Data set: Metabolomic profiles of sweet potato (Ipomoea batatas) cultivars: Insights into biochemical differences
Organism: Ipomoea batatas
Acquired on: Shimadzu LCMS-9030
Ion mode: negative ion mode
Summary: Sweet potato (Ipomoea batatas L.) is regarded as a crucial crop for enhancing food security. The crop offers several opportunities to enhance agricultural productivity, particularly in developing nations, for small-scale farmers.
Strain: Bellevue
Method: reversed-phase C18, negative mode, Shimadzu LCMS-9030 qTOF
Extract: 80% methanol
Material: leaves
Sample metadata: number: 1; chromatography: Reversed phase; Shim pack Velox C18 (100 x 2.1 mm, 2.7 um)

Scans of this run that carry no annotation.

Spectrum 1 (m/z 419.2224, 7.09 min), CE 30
strong (>30%): 251.2019
medium (5-30%): 152.9970

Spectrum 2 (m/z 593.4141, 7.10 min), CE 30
strong (>30%): 277.2173 241.0123 152.9954
medium (5-30%): 413.2105 315.0499
weak (<5%): 593.4123 431.2218 333.0637 278.1660 277.8173 277.3328 277.3237 277.3114 259.0203 223.0013

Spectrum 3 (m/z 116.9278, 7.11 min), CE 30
strong (>30%): 100.9267

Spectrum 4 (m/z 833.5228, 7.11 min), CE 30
strong (>30%): 833.5212
medium (5-30%): 255.2336 241.0088
weak (<5%): 348.5894

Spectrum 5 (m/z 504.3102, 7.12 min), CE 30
strong (>30%): 279.2346

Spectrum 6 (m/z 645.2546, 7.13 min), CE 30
strong (>30%): 577.2708
weak (<5%): 225.0081 124.4707

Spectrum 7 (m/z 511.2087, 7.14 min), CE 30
strong (>30%): 275.2019

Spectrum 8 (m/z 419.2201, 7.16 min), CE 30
strong (>30%): 251.2014
medium (5-30%): 185.0217

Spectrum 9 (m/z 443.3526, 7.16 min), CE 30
strong (>30%): 275.2023
medium (5-30%): 257.1909 231.2117 185.0227 167.0112 110.9851

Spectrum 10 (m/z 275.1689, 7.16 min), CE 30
strong (>30%): 119.9887

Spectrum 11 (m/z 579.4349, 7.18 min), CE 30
strong (>30%): 225.0077
medium (5-30%): 579.4320 299.0444 279.2337 243.0188 206.9965 182.9959 164.9861 152.9855 148.9911 125.0238
weak (<5%): 134.9752 122.9754

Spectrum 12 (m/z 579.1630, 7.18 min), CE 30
strong (>30%): 225.0074
medium (5-30%): 579.1667 299.0441 279.2328 243.0170 206.9967 164.9861 152.9866 148.9906 125.0241
weak (<5%): 225.0998

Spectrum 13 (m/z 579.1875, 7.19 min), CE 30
strong (>30%): 225.0074
medium (5-30%): 299.0446 279.2334 243.0185 206.9976 164.9861 152.9859 148.9912 125.0240
weak (<5%): 182.9963

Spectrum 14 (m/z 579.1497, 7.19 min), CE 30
strong (>30%): 225.0075
medium (5-30%): 299.0449 279.2338 243.0177 206.9966 164.9863 152.9859 148.9916 125.0237
weak (<5%): 225.0966 182.9969

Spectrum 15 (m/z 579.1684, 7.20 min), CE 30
strong (>30%): 225.0075
medium (5-30%): 299.0438 279.2332 243.0188 206.9965 164.9861 152.9855 148.9911 125.0244
weak (<5%): 182.9971 134.9761 122.9755

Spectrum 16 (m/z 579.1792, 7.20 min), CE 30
strong (>30%): 225.0076
medium (5-30%): 299.0444 279.2331 243.0184 206.9966 182.9970 164.9862 152.9859 148.9911 125.0243
weak (<5%): 122.9755

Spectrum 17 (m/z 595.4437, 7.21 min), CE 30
strong (>30%): 315.0490 279.2332 241.0121 152.9955
medium (5-30%): 223.0016
weak (<5%): 595.4462 333.0598 315.1645 279.3435 279.3311 279.3182 259.0226 171.0062 153.0734 153.0603

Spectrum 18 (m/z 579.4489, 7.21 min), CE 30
strong (>30%): 225.0078
medium (5-30%): 579.4473 299.0446 279.2326 243.0191 206.9974 164.9860 152.9861 148.9915 125.0240
weak (<5%): 182.9964 134.9757

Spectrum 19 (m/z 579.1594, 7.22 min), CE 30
strong (>30%): 225.0073
medium (5-30%): 579.1652 299.0449 279.2330 243.0189 206.9966 164.9864 152.9857 148.9909 125.0241
weak (<5%): 182.9967 134.9760

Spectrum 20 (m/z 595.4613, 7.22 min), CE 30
strong (>30%): 315.0493 279.2334 241.0119 152.9955
medium (5-30%): 223.0012
weak (<5%): 595.4606 333.0593 279.3449 279.3175 259.0229 241.1177 171.0070 153.0802 153.0698

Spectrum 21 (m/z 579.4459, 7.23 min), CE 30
strong (>30%): 225.0078
medium (5-30%): 579.4496 299.0439 279.2343 243.0184 206.9972 182.9970 164.9858 152.9860 148.9914 134.9755 125.0242

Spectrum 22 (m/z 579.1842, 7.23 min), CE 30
strong (>30%): 225.0076
medium (5-30%): 299.0450 279.2332 243.0186 206.9969 164.9861 152.9858 148.9908 125.0239 122.9760
weak (<5%): 182.9965

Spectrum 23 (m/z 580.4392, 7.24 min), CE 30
strong (>30%): 580.4386 226.0113 225.0075 164.9857
medium (5-30%): 300.0465 299.0456 280.2360 279.2339 243.0175 206.9971 152.9865 148.9910 125.0242 122.9759
weak (<5%): 244.0214 182.9980

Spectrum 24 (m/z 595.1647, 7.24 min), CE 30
strong (>30%): 315.0494 279.2330 241.0121 152.9956
medium (5-30%): 223.0014
weak (<5%): 333.0594 279.3375 279.3194 259.0232 171.0058 153.0811 153.0678

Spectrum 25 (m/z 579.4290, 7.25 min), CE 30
strong (>30%): 225.0077
medium (5-30%): 579.4305 299.0448 279.2330 243.0183 206.9968 182.9978 164.9856 152.9860 148.9909 125.0243 122.9749

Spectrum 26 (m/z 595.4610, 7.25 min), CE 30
strong (>30%): 315.0493 279.2330 241.0120 152.9956
medium (5-30%): 279.3323 223.0011
weak (<5%): 595.4551 333.0606 279.1775 259.0229 171.0061 153.0879 153.0696 153.0615

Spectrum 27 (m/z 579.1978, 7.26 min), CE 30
strong (>30%): 225.0074
medium (5-30%): 579.1899 299.0450 279.2323 243.0182 206.9969 182.9968 164.9864 152.9858 148.9911 125.0239
weak (<5%): 122.9756

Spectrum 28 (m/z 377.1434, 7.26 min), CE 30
strong (>30%): 116.9280
medium (5-30%): 100.9332

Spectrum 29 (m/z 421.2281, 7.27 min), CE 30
strong (>30%): 379.9039

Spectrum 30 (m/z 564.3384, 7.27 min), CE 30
strong (>30%): 282.2530 279.2324
medium (5-30%): 504.3109 281.2487 253.0940 224.0696

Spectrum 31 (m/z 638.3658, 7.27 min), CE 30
strong (>30%): 638.3676 360.1401
medium (5-30%): 580.2900 361.1482 343.1390 342.1295 277.2182
weak (<5%): 360.2569 100.9334

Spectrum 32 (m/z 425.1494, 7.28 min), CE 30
strong (>30%): 407.2643 289.1469 287.1343 285.1159 102.9323

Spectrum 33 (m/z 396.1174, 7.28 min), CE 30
strong (>30%): 360.1362 135.9018 119.9082 118.8995 103.9118

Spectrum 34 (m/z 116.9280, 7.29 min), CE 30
strong (>30%): 100.9256

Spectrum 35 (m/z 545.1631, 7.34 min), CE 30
strong (>30%): 477.2820 210.9103 194.9152 193.9080 178.8841 167.0109 164.9047
medium (5-30%): 545.1644 527.1524 267.9441 266.9380 250.9413 249.9340 178.9196 177.9134 171.0056 152.9955 110.9846

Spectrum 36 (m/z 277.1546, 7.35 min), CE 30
strong (>30%): 277.2186

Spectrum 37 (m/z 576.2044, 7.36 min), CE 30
strong (>30%): 576.2051 540.1837 485.1647 468.1612 467.1555 466.1460 402.2419 205.9310
medium (5-30%): 558.1959 510.1724 452.1674 450.1538 236.9269 235.9195 206.9165 172.9553 164.9041 100.9331

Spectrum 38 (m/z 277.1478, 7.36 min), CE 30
strong (>30%): 230.1822 107.9632

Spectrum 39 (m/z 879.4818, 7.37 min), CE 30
strong (>30%): 433.2365 152.9958
medium (5-30%): 445.2368 277.2172
weak (<5%): 433.9714 433.3767 433.3617 171.0051

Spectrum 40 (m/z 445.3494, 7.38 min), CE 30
strong (>30%): 277.2177
weak (<5%): 277.3312 275.2022 259.2068 233.2276 185.0219 167.0115 110.9850

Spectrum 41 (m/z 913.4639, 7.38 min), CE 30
strong (>30%): 913.4654 445.2371 277.2178
weak (<5%): 745.4464 651.0345 447.7500 445.3941 445.3726 445.3569 445.3368 277.3246 277.1478 185.0233

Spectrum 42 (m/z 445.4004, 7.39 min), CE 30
strong (>30%): 277.2176
weak (<5%): 277.3321 275.2022 259.2070 233.2271 185.0222 167.0112 110.9850

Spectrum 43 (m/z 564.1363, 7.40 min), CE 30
strong (>30%): 528.1600 249.9344 193.9079
medium (5-30%): 455.1281 279.2345 277.2168 267.9424 251.9492 250.9432 235.9180 194.9137 177.9126 167.0110 163.8969
weak (<5%): 219.9258

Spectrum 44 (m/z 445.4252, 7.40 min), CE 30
strong (>30%): 277.2175
weak (<5%): 277.3299 275.2021 259.2064 233.2278 185.0224 167.0111 110.9851

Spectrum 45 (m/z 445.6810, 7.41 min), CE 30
strong (>30%): 278.2210 277.2177
medium (5-30%): 185.0218
weak (<5%): 278.3464 278.3326 278.3196 278.2958 277.3241 277.2993 276.2052 275.2016 260.2135 259.2062 234.2316 167.0105 110.9855

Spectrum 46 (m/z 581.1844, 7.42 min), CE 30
strong (>30%): 581.1871 277.2168 236.9251 227.0041
medium (5-30%): 473.1396 445.2372 310.9639 235.9182 225.0087 220.9313 206.9161 178.8856 171.0054 167.0094 163.8965 152.9946 116.9275 100.9333

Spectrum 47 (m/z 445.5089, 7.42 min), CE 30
strong (>30%): 277.2177
weak (<5%): 277.3293 275.2019 259.2063 233.2278 185.0219 167.0111 110.9853

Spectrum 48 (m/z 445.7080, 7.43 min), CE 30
strong (>30%): 278.2209 277.2177
weak (<5%): 278.3330 278.3158 278.3080 278.2955 277.3292 277.3083 277.2927 276.2078 275.2023 260.2109 259.2086 234.2272 233.2266 185.0222 167.0110 110.9845

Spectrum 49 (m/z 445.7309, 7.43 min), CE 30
strong (>30%): 278.2208 277.2177
weak (<5%): 278.3252 277.3304 277.3087 276.2061 260.2085 234.2320 186.0252 185.0219 167.0106 110.9855

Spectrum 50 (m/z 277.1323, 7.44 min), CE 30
strong (>30%): 176.7428

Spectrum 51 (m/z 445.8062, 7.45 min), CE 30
strong (>30%): 278.2210
medium (5-30%): 277.2176
weak (<5%): 278.3333 278.3210 278.3076 260.2096 234.2304 185.0218 167.0114 110.9851

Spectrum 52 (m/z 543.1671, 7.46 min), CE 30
strong (>30%): 277.2177
medium (5-30%): 176.8893 162.9094
weak (<5%): 456.0906 265.9482 249.9572 248.9505 192.9206 191.9154 176.9267 175.9189

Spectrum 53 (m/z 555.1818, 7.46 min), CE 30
strong (>30%): 225.0075
medium (5-30%): 299.0446 255.2330 243.0178 206.9968 182.9969 164.9861 152.9857 148.9911 125.0241
weak (<5%): 134.9751 122.9758

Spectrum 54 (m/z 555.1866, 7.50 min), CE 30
strong (>30%): 225.0074
medium (5-30%): 299.0448 255.2326 243.0182 206.9974 164.9862 152.9861 148.9910 125.0241
weak (<5%): 182.9965 134.9747 122.9754

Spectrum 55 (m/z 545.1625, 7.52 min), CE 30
strong (>30%): 250.9431 249.9345 210.9106 194.9155 193.9079 178.9204 178.8844 167.0110 164.9048
medium (5-30%): 545.1641 527.1475 377.1420 277.2167 267.9459 266.9364 252.9215 235.9185 110.9851

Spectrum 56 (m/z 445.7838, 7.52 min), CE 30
strong (>30%): 278.2213
medium (5-30%): 277.2177
weak (<5%): 278.3436 278.3321 278.3152 276.2053 234.2303 185.0222 167.0112 110.9847

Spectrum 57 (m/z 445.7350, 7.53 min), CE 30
strong (>30%): 278.2209 277.2176
weak (<5%): 278.3436 278.3325 278.3157 277.3205 276.2064 275.2022 185.0222 168.0148 167.0115 110.9851

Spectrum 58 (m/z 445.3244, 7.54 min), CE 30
strong (>30%): 277.2176
weak (<5%): 277.3367 275.2015 259.2066 233.2276 185.0222 167.0114 110.9851

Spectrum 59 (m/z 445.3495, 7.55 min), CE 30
strong (>30%): 277.2175
medium (5-30%): 167.0114
weak (<5%): 277.3355 275.2015 259.2064 233.2276 185.0222 110.9849

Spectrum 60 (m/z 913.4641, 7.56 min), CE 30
strong (>30%): 913.4654 445.2367 277.2170
weak (<5%): 446.7769 445.3742 445.3515 167.0112

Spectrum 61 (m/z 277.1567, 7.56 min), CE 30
strong (>30%): 121.2492

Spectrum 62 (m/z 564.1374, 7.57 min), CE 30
strong (>30%): 528.1609 249.9337 193.9081 177.9128
medium (5-30%): 510.1531 439.1375 277.2160 251.9513 250.9438 195.9242 194.9159 164.9056 163.8960

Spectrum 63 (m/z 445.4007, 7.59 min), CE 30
strong (>30%): 277.2176
medium (5-30%): 167.0113
weak (<5%): 277.3344 275.2018 259.2073 233.2277 185.0222 110.9848

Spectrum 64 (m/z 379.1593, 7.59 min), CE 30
strong (>30%): 116.9280
medium (5-30%): 379.1601 100.9334

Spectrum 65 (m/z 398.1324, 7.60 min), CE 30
strong (>30%): 118.8994 103.9118
medium (5-30%): 197.1661 119.9065

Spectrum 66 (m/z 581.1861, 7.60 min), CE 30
strong (>30%): 445.2363 277.2180
medium (5-30%): 581.1848 473.1389 278.9378 236.9257 220.9326 206.9145 205.9098 171.0081 167.0115 162.0276 116.9282 100.9337
weak (<5%): 425.2997 178.8869

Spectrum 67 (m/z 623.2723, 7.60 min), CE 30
strong (>30%): 555.2871
weak (<5%): 449.3914 299.0423

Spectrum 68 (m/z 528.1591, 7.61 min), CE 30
strong (>30%): 249.9341 194.9165 193.9078 177.9145 164.9040 163.8968
medium (5-30%): 445.2407 437.1247 167.0101

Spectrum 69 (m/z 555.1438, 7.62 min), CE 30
strong (>30%): 225.0076
medium (5-30%): 299.0444 255.2326 206.9972 164.9860 152.9860 148.9907 125.0236
weak (<5%): 243.0189 225.1009

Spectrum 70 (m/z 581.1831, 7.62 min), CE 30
strong (>30%): 445.2374 277.2169
medium (5-30%): 581.1844 545.1603 533.1580 490.1455 292.9554 278.9377 236.9263 235.9182 220.9310 218.9178 206.9176 172.9545 164.9056 163.8976 152.9959 100.9328

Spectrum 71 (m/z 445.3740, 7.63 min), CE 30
strong (>30%): 277.2175
medium (5-30%): 167.0114
weak (<5%): 277.3369 275.2021 259.2068 233.2276 185.0223 110.9850

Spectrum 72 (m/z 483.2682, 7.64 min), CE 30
strong (>30%): 255.2330
medium (5-30%): 247.0481 245.0433 152.9957
weak (<5%): 483.2638 255.3165 246.0500 171.0066 155.0008 153.9981

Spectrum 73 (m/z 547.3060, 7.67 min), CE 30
strong (>30%): 379.2859
medium (5-30%): 347.2594
weak (<5%): 382.2672 380.0212 379.4072 194.9174 185.0204 167.0123

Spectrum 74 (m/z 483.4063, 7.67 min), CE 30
strong (>30%): 255.2331
medium (5-30%): 152.9956
weak (<5%): 245.0428
